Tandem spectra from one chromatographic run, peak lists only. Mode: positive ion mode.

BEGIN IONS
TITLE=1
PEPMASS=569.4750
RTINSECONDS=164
195.0318 139
223.1964 74
237.2249 77
279.2275 229
319.2278 133
385.3040 196
498.4362 83
509.2714 112
509.2921 337
516.4196 170
516.4404 663
533.4777 287
534.4345 115
534.4659 999
534.4877 173
551.4708 584
552.4539 176
552.4760 322
END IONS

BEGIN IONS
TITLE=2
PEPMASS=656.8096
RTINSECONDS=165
525.1856 84
526.1846 67
527.1852 95
581.2427 271
582.2471 152
583.2471 457
584.2546 120
637.3031 605
638.3097 96
639.3119 999
640.3130 336
654.3311 56
656.8120 102
END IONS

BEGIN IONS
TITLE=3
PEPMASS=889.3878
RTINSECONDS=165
59.0634 66
195.0362 250
253.0901 999
695.3639 278
889.3879 269
END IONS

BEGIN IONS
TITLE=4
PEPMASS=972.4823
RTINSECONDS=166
581.2419 143
637.3046 999
654.3275 216
972.4873 144
END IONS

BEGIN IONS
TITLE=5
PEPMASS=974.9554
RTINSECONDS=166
525.1783 43
581.2447 218
637.2999 999
638.2993 67
639.3058 50
654.3309 133
659.2878 688
660.2855 51
974.9583 394
END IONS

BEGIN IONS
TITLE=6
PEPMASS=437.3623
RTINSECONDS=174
59.0630 72
133.0925 7
149.0212 8
195.0339 32
232.9914 6
256.9651 136
257.0033 7
292.2271 11
315.0136 15
316.9898 48
374.9354 16
377.0919 8
419.3478 21
420.2645 17
437.3611 999
END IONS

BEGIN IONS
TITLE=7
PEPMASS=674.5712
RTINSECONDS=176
100.1119 207
100.1238 33
184.0732 103
195.0358 37
377.0900 155
433.1559 320
455.3453 22
514.3121 23
575.4874 31
611.4012 44
614.4164 222
616.1713 25
636.3919 26
636.4430 58
639.4985 39
657.5152 76
672.3976 69
674.5684 999
END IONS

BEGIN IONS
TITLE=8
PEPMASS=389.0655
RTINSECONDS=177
116.9676 314
134.9801 41
195.0359 999
371.0540 194
389.0645 74
END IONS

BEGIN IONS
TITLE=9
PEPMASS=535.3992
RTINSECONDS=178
89.0597 248
123.0858 65
133.0901 270
185.0964 80
195.0387 951
256.9549 94
280.2422 294
307.1073 307
319.2198 104
326.0109 317
414.9510 357
414.9740 357
434.1629 366
518.4305 999
518.4579 400
END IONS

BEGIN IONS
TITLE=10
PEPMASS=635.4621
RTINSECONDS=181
59.0629 69
337.2085 11
353.2000 8
355.2149 141
373.2233 23
633.4138 7
633.4716 7
635.4571 999
END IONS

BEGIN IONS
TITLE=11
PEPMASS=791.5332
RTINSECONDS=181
116.9686 48
195.0348 885
597.4495 999
731.3473 63
731.4188 46
END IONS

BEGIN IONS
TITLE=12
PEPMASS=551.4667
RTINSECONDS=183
59.0643 66
123.1119 120
181.1386 70
195.0341 97
219.2111 58
417.3568 212
417.3842 80
431.1880 108
431.2392 225
491.3105 58
497.4202 328
509.3503 176
515.4416 457
531.7419 120
533.4431 999
533.4651 929
533.4890 60
533.5061 200
END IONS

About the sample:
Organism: Homo sapiens
Run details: method: positive mode QTOF; clinical group: healthy control; material: fasted plasma
Data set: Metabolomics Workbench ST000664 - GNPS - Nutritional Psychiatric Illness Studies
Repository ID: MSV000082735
